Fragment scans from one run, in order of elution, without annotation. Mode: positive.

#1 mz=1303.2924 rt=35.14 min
1020.4470[14], 787.9550[9], 648.8450[9], 634.5551[57], 622.0341[13], 616.6230[11], 615.9320[12], 538.8470[11], 512.5230[23], 369.3290[11], 368.3200[22], 313.0640[13], 306.0210[18], 283.1300[46], 282.2090[15], 264.3160[100], 254.2291[18], 124.0231[11]

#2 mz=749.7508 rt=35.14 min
632.7430[45], 625.5290[35], 614.7150[8], 603.5630[8], 602.6711[3], 493.2370[4], 492.6511[3], 440.9730[3], 386.4000[3], 386.0930[4], 282.1660[14], 264.8510[7], 264.2300[100], 185.0141[12], 184.0101[66], 182.9820[3], 146.8940[22], 99.9971[3]

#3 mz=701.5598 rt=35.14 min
432.3460[6], 371.1591[4], 357.0980[5], 301.0770[4], 240.0851[5], 229.0201[6], 227.1900[7], 225.0370[4], 185.1520[15], 184.8060[3], 184.0600[100], 106.9530[29], 104.9460[10], 89.0831[4], 86.0961[6], 85.0340[14], 70.9950[6], 69.0190[4]

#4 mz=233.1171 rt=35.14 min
215.0490[53], 205.1171[51], 190.9780[28], 187.2170[36], 178.0550[33], 177.0170[88], 159.1530[44], 148.9850[33], 145.0701[34], 135.0110[56], 131.1550[26], 121.0401[30], 107.0160[44], 95.0490[34], 69.0730[30], 59.0090[44], 56.9491[100], 54.8940[31]

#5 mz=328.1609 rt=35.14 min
310.0921[5], 239.0591[99], 234.0960[12], 233.0980[4], 227.0290[7], 225.1090[24], 224.7770[12], 221.0510[100], 154.1861[8], 153.0430[4], 98.9630[27], 97.1311[4], 91.0000[8], 73.0161[9], 70.9800[4], 68.9420[6], 59.0530[4], 57.0500[9]

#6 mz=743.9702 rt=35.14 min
725.7241[10], 701.9781[9], 620.8320[100], 578.8680[16], 538.8640[79], 525.9640[11], 511.7450[66], 496.8820[66], 483.8900[21], 469.9560[11], 454.9830[17], 454.6530[27], 442.4821[10], 427.6841[37], 413.0731[18], 399.8440[7], 356.8810[12], 184.1070[24]

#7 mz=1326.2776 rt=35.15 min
1175.9840[2], 1038.5751[2], 941.2060[2], 899.1630[2], 873.4710[3], 846.1340[2], 676.6790[16], 675.7330[62], 675.2850[8], 674.6710[100], 674.1091[4], 673.6160[55], 673.2451[2], 672.7650[18], 658.9640[2], 651.6371[3], 605.8690[2], 354.9950[2]

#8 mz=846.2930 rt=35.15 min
371.1800[15], 368.9380[15], 355.0160[19], 298.9821[31], 297.1840[13], 295.0790[34], 281.0811[20], 241.0840[24], 240.1840[21], 239.8770[12], 239.0721[100], 227.0500[44], 226.0290[15], 225.0660[76], 223.0371[29], 221.1301[45], 184.0351[68], 149.0840[33]

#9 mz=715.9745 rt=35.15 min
606.9510[64], 592.9600[23], 580.0151[77], 564.8231[19], 543.9500[47], 522.8721[32], 511.9230[100], 484.7661[56], 469.8950[60], 468.7710[30], 441.6851[21], 427.8190[81], 426.9030[34], 400.7430[25], 398.4841[18], 385.7470[79], 384.7981[54], 356.7610[27]

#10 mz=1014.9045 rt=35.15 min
891.8901[2], 833.7661[3], 811.1400[3], 806.6310[3], 673.7850[3], 673.4310[7], 673.0270[6], 672.6511[100], 672.3110[2], 662.9910[2], 495.2700[2], 463.2110[2], 365.1750[16], 363.9881[3], 363.0180[3], 310.2090[10], 282.1891[8], 183.9391[8]

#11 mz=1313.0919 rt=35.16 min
1295.4210[6], 1217.3470[7], 1176.4840[5], 820.1000[10], 754.3530[13], 673.6430[5], 673.0480[18], 672.5031[45], 663.6871[12], 633.1140[7], 632.4921[12], 614.8100[6], 610.9840[7], 598.8881[8], 598.3070[10], 368.3620[8], 295.3081[10], 264.2421[100]

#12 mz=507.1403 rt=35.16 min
490.5850[10], 465.7990[8], 424.0311[10], 411.9990[20], 411.1171[17], 404.1230[9], 395.9010[13], 382.1740[9], 381.7050[87], 381.0100[17], 369.0570[8], 355.1360[8], 353.7050[51], 193.1350[8], 183.0480[12], 124.0380[28], 123.0720[100], 104.1231[31]

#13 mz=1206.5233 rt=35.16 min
1066.6841[20], 1052.5240[32], 1020.5450[30], 1006.4431[22], 978.5300[36], 772.1631[19], 600.7480[22], 584.5641[66], 525.7070[21], 468.9440[26], 440.8980[42], 438.9640[19], 426.7480[57], 425.6801[20], 398.7820[33], 384.9091[48], 357.0780[25], 356.6980[100]

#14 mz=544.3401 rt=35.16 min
527.4460[4], 527.1400[7], 526.3400[6], 509.5570[5], 485.2690[15], 464.0881[3], 383.3860[4], 375.3000[5], 355.2930[10], 307.1300[6], 284.6860[5], 235.1430[3], 226.8201[3], 184.0100[100], 123.1390[6], 109.0120[3], 104.0691[45], 86.0131[9]

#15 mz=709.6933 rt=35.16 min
674.7510[5], 668.4280[12], 653.6140[9], 649.7440[5], 632.6360[32], 597.4811[7], 590.1530[5], 548.5771[5], 539.9120[5], 526.5020[14], 443.7040[5], 378.7380[8], 375.0221[15], 265.2300[6], 264.3070[100], 252.2620[11], 202.1201[6], 111.0620[5]

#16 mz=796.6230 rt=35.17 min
755.2401[1], 738.8320[2], 673.4770[1], 614.2551[2], 496.1140[1], 185.0441[18], 183.9771[100], 86.0720[4]

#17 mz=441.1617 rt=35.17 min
385.2750[7], 384.9570[3], 381.2470[10], 371.1250[3], 370.7650[3], 370.4550[5], 356.9800[6], 352.1031[36], 315.1230[5], 181.0610[6], 159.0620[6], 135.0711[4], 111.0090[3], 102.0990[3], 99.0411[100], 83.0390[4], 80.9970[4], 69.0930[3]

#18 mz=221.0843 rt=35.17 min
209.0160[11], 181.1661[3], 177.1190[4], 162.9820[4], 148.9810[100], 125.0920[4], 121.0121[5], 110.9920[4], 109.0841[4], 95.0460[4], 92.9780[12], 92.0520[3], 91.0691[28], 74.9921[10], 73.9580[4], 72.9481[26], 69.0110[3], 57.0250[8]

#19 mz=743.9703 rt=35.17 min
621.8430[100], 620.9940[14], 579.8320[11], 539.9480[82], 538.9650[20], 526.9401[20], 513.2170[23], 512.8200[62], 511.8950[13], 497.7950[41], 469.7070[14], 456.0200[19], 455.6530[12], 428.6501[27], 427.7910[23], 413.6800[29], 412.7300[18], 184.0400[68]

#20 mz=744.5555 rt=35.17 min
621.8830[5], 603.6970[16], 540.9980[1], 539.8990[8], 527.0601[1], 516.0170[3], 513.0391[3], 512.6960[2], 512.2460[2], 500.8060[2], 497.9001[5], 456.1280[2], 428.7931[2], 427.6580[2], 413.7380[2], 184.1270[100], 83.1051[2], 81.0980[2]

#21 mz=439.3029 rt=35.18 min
383.8780[2], 383.1870[100], 382.6750[2], 379.2691[12], 327.0911[80], 317.1430[2], 284.0331[1], 269.2910[1], 251.0641[2], 210.1661[1], 183.0790[1], 132.9781[3], 123.0610[3], 95.0640[5], 88.9640[1], 85.0960[4], 81.0590[3], 57.0731[9]

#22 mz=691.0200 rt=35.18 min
648.8990[18], 630.9880[23], 554.0130[12], 549.0450[100], 521.9161[28], 511.9550[12], 507.8820[17], 506.9010[41], 480.1040[14], 466.0080[13], 464.8910[29], 440.4701[14], 438.7180[19], 423.7511[18], 423.2390[15], 396.6800[18], 356.8510[12], 352.8311[16]

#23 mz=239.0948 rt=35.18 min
222.0661[100], 198.1181[24], 157.9701[38], 142.1801[35], 125.1441[19], 124.0051[27], 121.0180[30], 120.0601[24], 110.9661[24], 100.1181[20], 96.8880[25], 94.9991[26], 92.1180[35], 89.0060[34], 72.9731[61], 59.0271[18], 56.9400[43], 44.9220[27]

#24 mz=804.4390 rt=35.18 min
745.5560[29], 672.6220[2], 621.5710[100], 607.5361[3], 607.2170[5], 599.4880[8], 551.3751[6], 495.2820[6], 489.0560[3], 441.3470[3], 427.2060[18], 354.9131[3], 313.2870[5], 186.0080[3], 184.9800[3], 184.0341[32], 146.9721[22], 86.0441[13]

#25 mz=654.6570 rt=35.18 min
637.2120[48], 636.5961[28], 586.9700[21], 581.3750[25], 554.9510[70], 513.1370[32], 512.8330[23], 470.8130[34], 429.1230[16], 428.6920[16], 386.9420[25], 386.4540[30], 358.7071[20], 285.2500[17], 267.1891[42], 265.2570[100], 264.9060[18], 264.2860[45]

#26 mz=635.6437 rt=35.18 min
635.6440[26], 617.6760[10], 605.6600[4], 553.9550[4], 427.8270[4], 369.4160[5], 285.2830[3], 284.1941[11], 283.3070[16], 282.3550[7], 267.2600[15], 266.7270[3], 266.2451[69], 265.2600[100], 264.2410[55], 254.2681[8], 253.2720[9], 252.2161[6]

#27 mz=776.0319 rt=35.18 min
716.0001[64], 673.7180[15], 606.0151[43], 591.9760[25], 579.0220[65], 564.8880[16], 552.9600[22], 542.9310[69], 526.8120[19], 514.7441[43], 510.9870[100], 483.8260[33], 468.9470[69], 441.8140[27], 426.7770[80], 399.7810[22], 384.7680[59], 356.7750[27]

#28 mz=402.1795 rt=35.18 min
314.0010[11], 300.0440[19], 296.0710[47], 295.1060[12], 240.1100[29], 238.9790[11], 226.0020[45], 225.0370[38], 222.1060[24], 221.1120[12], 171.0901[11], 168.0161[9], 166.9790[12], 149.0160[12], 99.9790[35], 99.0201[100], 90.9700[9], 73.0611[8]

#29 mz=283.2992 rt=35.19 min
142.0611[100], 88.0790[39], 57.0010[1], 54.9501[11]

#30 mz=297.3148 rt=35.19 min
282.8951[25], 281.2700[12], 280.8361[8], 228.8800[7], 227.0680[100], 226.0800[26], 225.0020[26], 121.1380[10], 107.0530[8], 97.1161[10], 95.0660[8], 92.9850[11], 90.9751[23], 85.0140[7], 83.0840[11], 72.9760[23], 57.0190[27], 54.9210[37]

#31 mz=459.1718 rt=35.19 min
383.2010[49], 300.2520[34], 299.9220[31], 299.1430[39], 298.7740[29], 296.2061[23], 240.0611[83], 239.0180[69], 228.0641[23], 225.9910[88], 225.0660[100], 222.0020[50], 221.1451[52], 167.9810[29], 166.9541[84], 159.0300[86], 149.0070[71], 91.0821[28]

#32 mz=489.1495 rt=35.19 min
433.2680[18], 419.3550[22], 418.9370[79], 411.1480[76], 400.9630[85], 377.1981[18], 357.0720[15], 312.9950[13], 225.2000[19], 166.9860[17], 137.0810[13], 123.0910[82], 120.1370[16], 119.0551[27], 109.1240[13], 104.9611[100], 97.0170[11], 90.9920[37]

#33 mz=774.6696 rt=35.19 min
716.4821[48], 715.9301[20], 673.7230[34], 606.0430[13], 592.5550[100], 578.9821[17], 570.6041[37], 542.9250[17], 514.8020[15], 510.9260[35], 483.8130[13], 468.8720[18], 315.3481[44], 314.3340[29], 185.1510[14], 184.1241[82], 147.0101[51], 86.0870[20]

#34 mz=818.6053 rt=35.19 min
765.5370[2], 759.5370[10], 672.6871[1], 635.9651[1], 635.5320[5], 591.8911[1], 588.0580[1], 563.3741[2], 429.4671[1], 383.4641[1], 186.0511[7], 185.1190[11], 184.0350[100], 146.9780[2], 125.0290[1], 105.1450[1], 86.0790[4], 72.0640[1]

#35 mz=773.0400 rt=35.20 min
712.8240[20], 575.9900[26], 549.3380[22], 511.7870[26], 508.0190[31], 465.9070[26], 370.0880[30], 300.0800[38], 299.1090[59], 296.2200[20], 295.0211[36], 239.9410[23], 239.0420[100], 224.9801[64], 221.0381[62], 184.0370[94], 167.0170[65], 148.9500[49]

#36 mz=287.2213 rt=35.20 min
269.2220[28], 229.1411[21], 227.0301[20], 213.1721[26], 202.9821[16], 163.0721[28], 161.0180[23], 135.1060[18], 132.9110[17], 123.1331[18], 117.0680[17], 109.0780[17], 99.0340[100], 81.0461[16], 73.0061[22], 68.8990[47], 57.0250[22], 54.9600[36]

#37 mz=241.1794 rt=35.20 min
223.1510[89], 213.0290[21], 199.1030[21], 195.1460[30], 185.0860[28], 181.1700[23], 156.9310[32], 138.8600[25], 120.9450[25], 114.1051[20], 111.0760[47], 104.9390[58], 97.0350[44], 95.0070[57], 85.0050[22], 71.0520[37], 68.9200[100], 56.9141[90]

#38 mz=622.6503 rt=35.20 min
604.7230[60], 540.9580[9], 513.9550[5], 513.5710[5], 498.7850[9], 496.6870[3], 472.1010[3], 456.7240[10], 429.4910[3], 414.6590[8], 340.7100[5], 340.3360[28], 340.0270[3], 300.2990[15], 282.3091[100], 281.9110[3], 264.2890[14], 254.2081[3]

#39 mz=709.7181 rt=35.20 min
691.6800[8], 665.3380[7], 653.7411[18], 632.6660[24], 606.8660[7], 602.6241[10], 597.6490[19], 597.1930[15], 551.4180[7], 511.4330[9], 425.9481[10], 410.2790[13], 368.4420[8], 264.1631[100], 252.2460[11], 160.8160[7], 99.0370[11], 95.0881[18]

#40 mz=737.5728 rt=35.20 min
681.5060[53], 664.5331[21], 632.7971[28], 625.5160[15], 548.3810[35], 547.4141[21], 520.4160[21], 492.3521[23], 491.3790[16], 450.3291[16], 440.4070[60], 439.4440[39], 264.2660[77], 185.0340[15], 183.9830[100], 123.0880[16], 88.1241[57], 81.1011[18]

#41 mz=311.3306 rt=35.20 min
293.1251[4], 239.0160[100], 226.9690[8], 225.0470[38], 221.0860[64], 149.1350[3], 121.1590[3], 111.0941[3], 95.0640[3], 91.0550[17], 85.0380[4], 83.0350[6], 81.0340[4], 72.9430[14], 71.0710[7], 69.0560[8], 56.9431[14], 54.9780[4]

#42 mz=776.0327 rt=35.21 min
718.0161[49], 608.1680[17], 607.8320[25], 581.4060[13], 580.9600[31], 544.8480[88], 528.9060[15], 516.7811[61], 512.9580[100], 511.8420[13], 485.8040[23], 474.8280[16], 470.7841[47], 443.7241[18], 428.7550[43], 428.1000[12], 386.8361[51], 358.7370[24]

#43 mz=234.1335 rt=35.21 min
217.0900[100], 199.1110[16], 173.0941[96], 160.0231[6], 155.0640[81], 147.0150[13], 129.0461[12], 121.9911[6], 110.9890[57], 100.9800[11], 99.1180[7], 92.9661[6], 89.1190[11], 87.9780[8], 83.0640[19], 69.0111[7], 57.0120[15], 55.0320[18]

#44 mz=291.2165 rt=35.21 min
273.2460[36], 244.9691[17], 231.1181[28], 197.0800[18], 179.1060[22], 163.0550[13], 146.9940[12], 137.0240[10], 135.0760[13], 133.0520[12], 121.0090[100], 109.0630[23], 104.9021[20], 99.0890[14], 94.9871[18], 69.0651[15], 58.9041[13], 56.9350[50]

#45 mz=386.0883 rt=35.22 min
357.7840[100], 327.0700[11], 300.1010[28], 298.9880[12], 240.0540[37], 238.9311[19], 227.8940[13], 226.9780[13], 226.0630[88], 225.0811[72], 222.1360[31], 221.1021[23], 167.9200[10], 166.9131[21], 150.0130[13], 148.8820[11], 91.0340[33], 73.9220[13]

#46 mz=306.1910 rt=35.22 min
288.2160[5], 264.0981[9], 215.1001[4], 174.9950[5], 163.8670[7], 160.9481[3], 135.1671[4], 122.9551[5], 113.0360[14], 107.0020[3], 99.1220[100], 95.0291[8], 88.0071[10], 83.0030[4], 72.9670[5], 68.9480[6], 56.9590[4], 54.9300[4]

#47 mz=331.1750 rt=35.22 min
313.1770[5], 271.1670[11], 257.2200[6], 228.9680[17], 176.8920[7], 175.0340[9], 109.1210[6], 107.9280[7], 99.0451[100], 95.0320[7], 91.0870[10], 89.0261[5], 85.0781[6], 81.0480[9], 72.9631[12], 70.9740[6], 57.0000[9], 54.9440[8]

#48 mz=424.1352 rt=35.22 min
381.8751[4], 380.1320[2], 354.1160[4], 353.7930[11], 352.1140[8], 306.1370[3], 301.0390[2], 298.9431[2], 203.0311[2], 195.9820[4], 157.0171[2], 142.9580[2], 133.0491[3], 115.1170[2], 99.0121[100], 88.9560[3], 83.0900[3], 56.9391[8]

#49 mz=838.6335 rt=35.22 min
780.7080[13], 762.6910[1], 656.6660[11], 655.4550[2], 363.1880[2], 186.1220[2], 184.9910[12], 184.0280[100], 146.9831[1], 124.8540[1], 86.0370[5]

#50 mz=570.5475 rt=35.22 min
515.4551[16], 273.2730[30], 226.2461[17], 225.2121[24], 135.1500[21], 121.1241[17], 111.0911[29], 110.0860[36], 109.0100[45], 99.1260[22], 96.9780[34], 95.1100[100], 86.0890[16], 85.0670[36], 83.0430[34], 81.0570[62], 70.9741[70], 69.0710[23]

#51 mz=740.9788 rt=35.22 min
628.6250[6], 621.0000[7], 617.9691[21], 536.1400[11], 535.7430[15], 508.8990[14], 481.7090[6], 467.2270[6], 451.7230[17], 424.8231[7], 409.8460[18], 408.9420[6], 353.9361[8], 298.8051[8], 186.0170[7], 185.1050[33], 184.0680[100], 90.0320[6]

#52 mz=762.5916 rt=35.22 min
573.4910[2], 545.5020[1], 519.4340[1], 491.4720[2], 465.4441[4], 186.0901[13], 185.0710[28], 184.1351[100], 125.0080[2], 104.1311[1], 87.0261[1], 86.0480[4]

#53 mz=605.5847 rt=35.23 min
570.6270[76], 346.2860[100], 299.2460[92], 282.2520[4], 272.2380[5], 264.1800[17], 254.2271[6], 225.2741[4], 149.0531[6], 135.1000[5], 123.1430[4], 111.1290[7], 109.1020[8], 95.0471[12], 83.0200[8], 81.0141[11], 71.0661[6], 69.0200[6]

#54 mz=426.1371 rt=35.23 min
409.0080[13], 356.0950[100], 354.9410[16], 349.1610[22], 326.3390[15], 325.9720[14], 282.9390[13], 271.0240[61], 268.1360[31], 229.0170[87], 210.1240[13], 127.9670[14], 101.0890[33], 99.0540[16], 85.1100[16], 70.9251[20], 69.1030[15], 56.9930[17]

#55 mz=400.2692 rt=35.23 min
295.0760[37], 277.3000[77], 267.1710[76], 249.1951[100], 239.2350[18], 221.1450[47], 199.9810[16], 199.0360[38], 197.1550[14], 192.9650[20], 175.0400[15], 165.0460[22], 151.0850[17], 147.1021[33], 111.0610[36], 88.0170[55], 71.0790[20], 56.9431[59]

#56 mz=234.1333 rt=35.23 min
217.1100[11], 192.9431[4], 189.1161[5], 179.0190[98], 177.0750[4], 175.0591[6], 174.1200[4], 162.9871[4], 161.0380[6], 151.0251[5], 147.0491[5], 133.1281[5], 123.0671[8], 121.1071[4], 100.9570[8], 95.0630[9], 83.0060[4], 56.9251[100]

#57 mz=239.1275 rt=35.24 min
239.1261[100], 221.1410[58], 192.9831[6], 179.1370[5], 175.1540[7], 165.0330[5], 162.9621[5], 161.0141[5], 133.0060[10], 119.0660[6], 109.0750[7], 105.1190[11], 95.1151[11], 91.0100[39], 89.0031[17], 81.0420[6], 73.0250[8], 56.9801[18]

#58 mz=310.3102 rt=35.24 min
274.9401[12], 207.8090[10], 149.0890[12], 135.1400[14], 123.0560[20], 121.0591[10], 114.1350[15], 111.0160[21], 101.0740[100], 97.0670[48], 83.0460[32], 81.0050[14], 71.0040[14], 69.0161[20], 60.0891[14], 58.9340[69], 57.0080[37], 54.9411[11]

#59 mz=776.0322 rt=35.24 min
608.9190[68], 555.9051[81], 545.9440[69], 517.5731[61], 513.9631[100], 510.8791[45], 486.9431[51], 482.9120[63], 472.0150[58], 471.6721[42], 445.8430[55], 444.8130[74], 429.6650[74], 428.7981[49], 402.8450[57], 387.8741[55], 386.7350[79], 267.9970[44]

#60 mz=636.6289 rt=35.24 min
618.7500[18], 601.8570[17], 601.4670[31], 600.5960[12], 555.0081[27], 512.7111[25], 485.7821[18], 470.8300[18], 442.7980[21], 400.7860[19], 356.8260[15], 339.2270[56], 337.2370[35], 266.2790[24], 265.3320[13], 264.2260[100], 250.2300[12], 184.1640[12]

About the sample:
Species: Homo sapiens
Instrument: Orbitrap Eclipse
Sample: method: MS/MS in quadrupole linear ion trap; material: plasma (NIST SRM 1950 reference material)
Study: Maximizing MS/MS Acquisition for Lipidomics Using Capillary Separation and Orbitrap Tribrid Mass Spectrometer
